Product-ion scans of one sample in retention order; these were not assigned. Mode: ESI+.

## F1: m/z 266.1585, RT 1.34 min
103.055 (2), 104.058 (2), 118.087 (3), 119.090 (2), 120.081 (83), 121.084 (100), 220.153 (5), 266.158 (11)

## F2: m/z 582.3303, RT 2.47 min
84.081 (3), 86.061 (3), 86.097 (2), 115.087 (2), 127.087 (74), 155.081 (100), 167.081 (2), 169.134 (44), 171.076 (1), 173.092 (2), 175.108 (7), 181.133 (8), 187.108 (3), 197.128 (25), 208.145 (3), 209.129 (6), 212.103 (6), 226.155 (18), 227.066 (2), 236.139 (15), 254.150 (33), 266.150 (2), 272.160 (40), 283.176 (5), 308.196 (3), 311.171 (10), 325.223 (2), 329.182 (33), 355.125 (2), 365.218 (3), 380.230 (2), 408.224 (3), 479.297 (6), 507.292 (17), 525.304 (2), 582.325 (54)

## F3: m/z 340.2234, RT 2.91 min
82.066 (8), 84.081 (72), 86.097 (4), 88.040 (3), 96.081 (2), 98.097 (2), 100.076 (3), 110.060 (2), 112.087 (2), 122.097 (2), 124.112 (2), 134.096 (2), 144.102 (2), 153.139 (100), 163.123 (2), 166.123 (11), 167.118 (2), 167.154 (6), 181.101 (2), 181.134 (75), 194.118 (2), 195.149 (5), 197.128 (1), 197.165 (1), 209.128 (91), 223.144 (3), 227.138 (7), 243.170 (17), 255.170 (3), 281.186 (5), 294.217 (6), 297.192 (4), 298.212 (1), 322.213 (3), 323.206 (3), 340.227 (75)

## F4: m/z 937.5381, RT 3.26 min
86.061 (1), 86.097 (4), 100.076 (1), 127.087 (30), 155.081 (65), 169.134 (100), 175.108 (8), 183.076 (2), 197.128 (30), 209.128 (1), 226.155 (28), 238.119 (2), 245.186 (2), 254.150 (35), 266.113 (28), 272.160 (70), 329.182 (54), 337.187 (59), 365.182 (29), 394.209 (10), 422.203 (63), 422.270 (2), 450.271 (1), 519.256 (9), 525.303 (9), 590.330 (24), 618.324 (35), 675.344 (1), 693.357 (4)

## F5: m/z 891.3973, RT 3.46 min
86.061 (3), 86.097 (6), 120.081 (4), 127.087 (3), 137.023 (21), 163.020 (3), 171.077 (4), 194.081 (100), 211.108 (4), 219.094 (2), 220.078 (19), 245.130 (4), 265.155 (15), 281.025 (10), 282.182 (24), 290.169 (6), 308.179 (6), 338.083 (4), 384.156 (3), 392.181 (9), 400.169 (4), 402.166 (4), 418.177 (3), 420.177 (3), 426.184 (5), 428.164 (3), 446.172 (4), 534.275 (4), 565.335 (3), 573.321 (5), 591.328 (3), 691.327 (3), 701.353 (3), 709.336 (15), 727.348 (42), 891.395 (38)

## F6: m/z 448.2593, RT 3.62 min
82.066 (1), 83.061 (2), 84.045 (1), 84.081 (2), 86.097 (4), 93.045 (2), 96.045 (13), 110.072 (100), 120.081 (2), 124.112 (1), 135.055 (2), 138.066 (1), 152.107 (67), 156.077 (4), 163.050 (5), 176.082 (2), 180.102 (14), 181.061 (2), 223.156 (2), 232.108 (10), 234.124 (5), 239.140 (2), 244.144 (1), 251.151 (4), 269.161 (12), 271.154 (3), 289.166 (11), 317.161 (34), 335.086 (2), 335.171 (6), 345.193 (3), 347.207 (1), 402.250 (2), 430.195 (1), 430.246 (5), 448.256 (43)

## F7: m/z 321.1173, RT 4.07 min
86.097 (2), 120.056 (2), 134.035 (1), 136.051 (3), 163.062 (1), 164.046 (16), 175.062 (4), 180.040 (15), 189.041 (2), 207.051 (24), 208.035 (11), 211.098 (2), 215.118 (2), 219.052 (3), 222.074 (17), 229.108 (4), 231.124 (16), 257.103 (12), 261.123 (2), 275.114 (100), 277.130 (9), 303.108 (4), 321.115 (40)

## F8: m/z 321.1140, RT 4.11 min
86.097 (3), 120.056 (2), 120.081 (2), 134.035 (1), 136.051 (5), 162.091 (1), 163.061 (2), 164.046 (17), 175.062 (9), 180.040 (15), 187.123 (1), 189.041 (2), 192.138 (5), 207.051 (28), 208.035 (11), 211.098 (1), 215.118 (2), 219.052 (3), 222.074 (33), 229.109 (4), 231.124 (33), 257.103 (13), 261.098 (1), 261.124 (2), 275.114 (100), 277.130 (19), 303.108 (5)

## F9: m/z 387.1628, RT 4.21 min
86.097 (2), 134.060 (1), 157.101 (1), 184.112 (2), 197.083 (4), 212.107 (100), 212.959 (10), 230.970 (1), 241.027 (1), 242.035 (1), 258.112 (18), 262.041 (1), 269.022 (1), 270.030 (19), 288.040 (2), 295.144 (4), 312.077 (1), 341.149 (21), 346.099 (2), 364.109 (6)

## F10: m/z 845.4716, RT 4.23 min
86.097 (2), 137.023 (16), 146.165 (1), 184.170 (1), 194.081 (100), 211.108 (3), 265.155 (10), 282.181 (23), 285.144 (2), 302.171 (4), 324.193 (3), 366.203 (3), 392.184 (1), 394.198 (2), 396.176 (3), 408.286 (2), 420.179 (2), 421.162 (2), 438.187 (50), 827.455 (4), 845.467 (28)

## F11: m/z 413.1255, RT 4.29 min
86.097 (4), 140.107 (1), 168.969 (5), 184.964 (3), 185.972 (1), 212.959 (46), 213.967 (6), 227.175 (4), 230.970 (4), 231.978 (4), 242.035 (3), 244.051 (3), 255.042 (3), 256.014 (2), 269.022 (2), 270.030 (100), 283.037 (3), 288.040 (12), 294.067 (1), 298.097 (4), 300.076 (2), 301.048 (5), 311.057 (3), 312.077 (4), 326.092 (8), 344.103 (2), 372.098 (18), 390.108 (4)

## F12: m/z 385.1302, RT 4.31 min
86.097 (3), 99.949 (1), 140.071 (2), 154.086 (1), 168.969 (7), 184.965 (3), 209.129 (2), 212.959 (49), 213.967 (5), 230.970 (4), 231.978 (3), 236.128 (4), 242.035 (3), 244.051 (3), 250.144 (4), 253.985 (1), 255.043 (2), 256.015 (2), 257.059 (1), 268.035 (2), 270.030 (100), 283.038 (1), 288.040 (12), 298.098 (3), 300.076 (1), 301.048 (2), 303.206 (2), 311.056 (4), 312.077 (3), 344.103 (3), 362.113 (4)

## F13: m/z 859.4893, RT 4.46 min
86.097 (2), 137.024 (17), 146.165 (1), 194.081 (100), 198.186 (1), 211.107 (4), 265.155 (11), 282.181 (24), 285.145 (2), 302.171 (4), 307.300 (1), 324.192 (3), 366.203 (2), 392.182 (2), 394.197 (1), 396.177 (2), 420.178 (1), 421.160 (1), 422.302 (2), 438.187 (46), 841.473 (2), 859.482 (23)

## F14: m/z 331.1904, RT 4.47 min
83.050 (2), 85.065 (3), 86.097 (7), 98.061 (2), 111.045 (2), 116.071 (2), 118.087 (4), 121.065 (4), 125.071 (5), 125.096 (2), 132.102 (2), 138.092 (2), 153.091 (4), 165.055 (1), 166.087 (1), 167.118 (29), 168.102 (2), 169.086 (2), 170.118 (18), 171.102 (54), 172.097 (4), 172.133 (3), 179.071 (3), 184.097 (8), 186.091 (2), 186.112 (2), 222.149 (2), 240.159 (2), 250.144 (5), 267.171 (24), 268.154 (100), 285.184 (9), 287.176 (10), 296.149 (6), 313.177 (17), 314.160 (8)

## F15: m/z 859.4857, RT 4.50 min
84.081 (2), 86.061 (1), 86.097 (3), 120.081 (1), 129.102 (1), 137.023 (19), 194.081 (100), 198.185 (1), 211.108 (4), 264.170 (1), 265.155 (9), 282.181 (23), 285.146 (4), 302.172 (4), 307.382 (1), 324.192 (3), 366.201 (2), 392.185 (1), 394.195 (1), 396.176 (4), 420.178 (1), 421.159 (3), 422.303 (2), 438.187 (48), 841.461 (3), 859.481 (25)

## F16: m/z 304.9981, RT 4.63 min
86.097 (1), 90.047 (3), 91.055 (3), 112.076 (2), 118.042 (100), 140.071 (1), 146.060 (1), 163.992 (4), 165.971 (1), 178.061 (1), 179.987 (1), 181.076 (1), 182.002 (4), 183.982 (1), 188.071 (1), 191.987 (2), 192.076 (1), 245.141 (3), 259.123 (12), 259.154 (2), 263.971 (17), 264.120 (2), 281.982 (9), 304.998 (1)

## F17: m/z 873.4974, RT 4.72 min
137.023 (17), 194.081 (100), 211.108 (4), 212.201 (2), 265.155 (9), 282.181 (22), 285.145 (2), 302.171 (3), 324.192 (3), 366.202 (2), 392.181 (2), 396.177 (3), 420.176 (1), 421.161 (2), 436.316 (2), 438.187 (44), 855.487 (3), 873.496 (22)

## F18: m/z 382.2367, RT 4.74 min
84.045 (4), 86.097 (7), 110.097 (4), 118.042 (1), 118.086 (3), 124.039 (5), 126.091 (1), 132.102 (2), 137.023 (7), 138.055 (2), 138.091 (58), 140.107 (100), 151.050 (2), 152.034 (3), 166.086 (16), 195.114 (4), 205.097 (3), 207.158 (2), 209.129 (3), 209.165 (3), 217.155 (7), 219.113 (1), 223.108 (8), 223.143 (3), 237.123 (2), 237.160 (52), 251.103 (5), 251.140 (1), 265.155 (35), 268.116 (2), 269.120 (3), 283.164 (2), 336.196 (2), 341.148 (2), 350.171 (4), 364.186 (6)

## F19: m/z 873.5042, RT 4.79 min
84.045 (1), 84.081 (2), 86.097 (2), 129.103 (1), 137.023 (19), 146.165 (1), 194.081 (100), 211.108 (4), 212.201 (2), 265.155 (9), 282.181 (23), 285.145 (3), 302.171 (5), 324.193 (3), 366.203 (2), 392.183 (1), 396.177 (3), 420.177 (1), 421.163 (2), 436.320 (2), 438.187 (47), 855.481 (3), 873.497 (25)

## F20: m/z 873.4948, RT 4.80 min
84.081 (3), 86.097 (4), 120.081 (2), 129.103 (2), 137.023 (17), 193.098 (1), 194.081 (100), 211.108 (4), 212.201 (2), 265.154 (10), 281.136 (1), 282.181 (23), 285.144 (4), 302.172 (4), 319.160 (1), 321.693 (1), 324.192 (3), 354.753 (1), 366.201 (3), 392.183 (2), 396.177 (3), 421.161 (1), 436.313 (2), 438.187 (51), 478.748 (1), 563.318 (1), 692.847 (1), 855.479 (2), 873.495 (25)

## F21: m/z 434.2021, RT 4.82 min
86.097 (3), 120.056 (1), 136.051 (3), 137.023 (3), 163.062 (2), 164.046 (6), 165.088 (1), 175.062 (2), 177.089 (2), 180.040 (2), 188.057 (2), 194.081 (2), 195.099 (1), 206.067 (23), 207.051 (9), 211.097 (1), 222.074 (2), 229.108 (2), 231.124 (9), 239.092 (3), 256.119 (5), 257.104 (4), 274.130 (68), 275.114 (6), 303.055 (4), 303.107 (2), 320.135 (38), 321.146 (4), 324.110 (1), 324.181 (2), 335.158 (1), 342.193 (44), 357.726 (1), 370.187 (2), 388.198 (100), 434.202 (39)

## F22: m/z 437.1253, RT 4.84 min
111.105 (4), 137.023 (18), 194.081 (18), 209.036 (5), 212.201 (4), 226.056 (6), 227.046 (5), 237.068 (5), 239.047 (4), 240.055 (6), 251.047 (6), 253.027 (16), 253.064 (22), 254.034 (4), 258.066 (4), 265.064 (5), 265.100 (4), 268.052 (9), 269.058 (14), 271.037 (8), 278.108 (14), 280.087 (8), 281.058 (47), 286.061 (28), 292.087 (4), 294.066 (5), 295.074 (16), 296.118 (12), 299.069 (13), 309.053 (8), 309.089 (18), 310.097 (4), 324.113 (100), 360.184 (5), 360.731 (10), 369.244 (5)

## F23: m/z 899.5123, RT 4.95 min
137.023 (18), 146.165 (1), 194.081 (100), 211.108 (4), 238.216 (2), 265.155 (9), 282.181 (22), 285.144 (3), 302.171 (4), 324.192 (3), 366.202 (2), 392.181 (1), 396.177 (2), 420.176 (1), 421.161 (2), 438.187 (43), 462.332 (2), 881.502 (2), 899.513 (19)

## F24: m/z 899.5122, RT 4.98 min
137.023 (17), 146.165 (1), 194.081 (100), 211.108 (4), 238.217 (2), 265.155 (9), 282.181 (23), 285.144 (2), 302.171 (3), 324.192 (3), 366.201 (2), 392.181 (1), 394.197 (1), 396.177 (3), 420.177 (1), 421.160 (2), 438.187 (45), 462.333 (2), 881.503 (3), 899.513 (21)

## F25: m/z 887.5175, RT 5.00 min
112.112 (1), 137.023 (17), 146.165 (1), 194.081 (100), 211.108 (3), 226.217 (2), 265.155 (11), 282.181 (22), 285.146 (3), 302.171 (4), 306.182 (1), 324.191 (3), 366.203 (3), 392.179 (1), 396.178 (3), 420.178 (1), 421.162 (1), 438.187 (47), 450.331 (2), 869.503 (3), 887.513 (24)

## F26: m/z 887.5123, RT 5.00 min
137.023 (18), 146.165 (1), 194.081 (100), 211.108 (4), 226.216 (1), 265.155 (9), 282.181 (26), 285.146 (2), 302.172 (5), 324.192 (3), 366.203 (3), 392.183 (1), 394.197 (1), 396.178 (3), 421.162 (1), 438.188 (50), 450.333 (2), 869.507 (4), 887.513 (25)

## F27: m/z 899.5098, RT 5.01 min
129.138 (1), 137.023 (18), 146.165 (1), 193.098 (1), 194.081 (100), 211.108 (4), 238.215 (2), 265.155 (11), 282.181 (23), 285.145 (2), 302.172 (4), 324.192 (4), 366.203 (2), 392.182 (1), 394.197 (1), 396.177 (3), 420.176 (1), 421.161 (2), 438.187 (45), 462.337 (2), 881.502 (2), 899.513 (21)

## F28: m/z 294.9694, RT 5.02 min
90.047 (4), 91.055 (3), 118.042 (100), 120.081 (1), 181.958 (1), 199.969 (3), 253.943 (12), 271.953 (18), 289.964 (2), 294.969 (2)

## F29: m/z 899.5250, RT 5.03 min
86.097 (1), 114.092 (1), 137.023 (17), 146.166 (1), 194.081 (100), 211.108 (4), 238.216 (1), 265.155 (10), 282.151 (1), 282.181 (21), 285.145 (3), 302.172 (2), 324.193 (3), 366.203 (2), 396.178 (2), 420.176 (1), 421.161 (1), 438.187 (46), 462.332 (2), 745.484 (1), 881.501 (3), 899.512 (22)

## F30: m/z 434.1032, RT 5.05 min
84.081 (1), 86.097 (6), 89.039 (2), 90.047 (4), 91.055 (2), 107.049 (2), 116.071 (4), 118.042 (100), 120.081 (2), 137.023 (1), 206.067 (2), 207.076 (4), 214.030 (1), 215.037 (3), 231.123 (1), 253.053 (2), 258.149 (1), 271.063 (5), 274.130 (4), 275.112 (1), 275.139 (7), 275.171 (2), 277.130 (1), 288.065 (1), 289.073 (15), 303.136 (1), 306.077 (1), 307.083 (2), 312.090 (1), 320.134 (2), 321.143 (3), 321.178 (2), 342.192 (6), 388.098 (6), 388.195 (11), 406.107 (2)

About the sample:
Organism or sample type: Alteromonas
MS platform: Q Exactive
Method: native ESI with post-column iron addition
Genotype: wild type
Medium: iron-free medium
Extract: PPL SPE, acidified to pH 2
Dataset: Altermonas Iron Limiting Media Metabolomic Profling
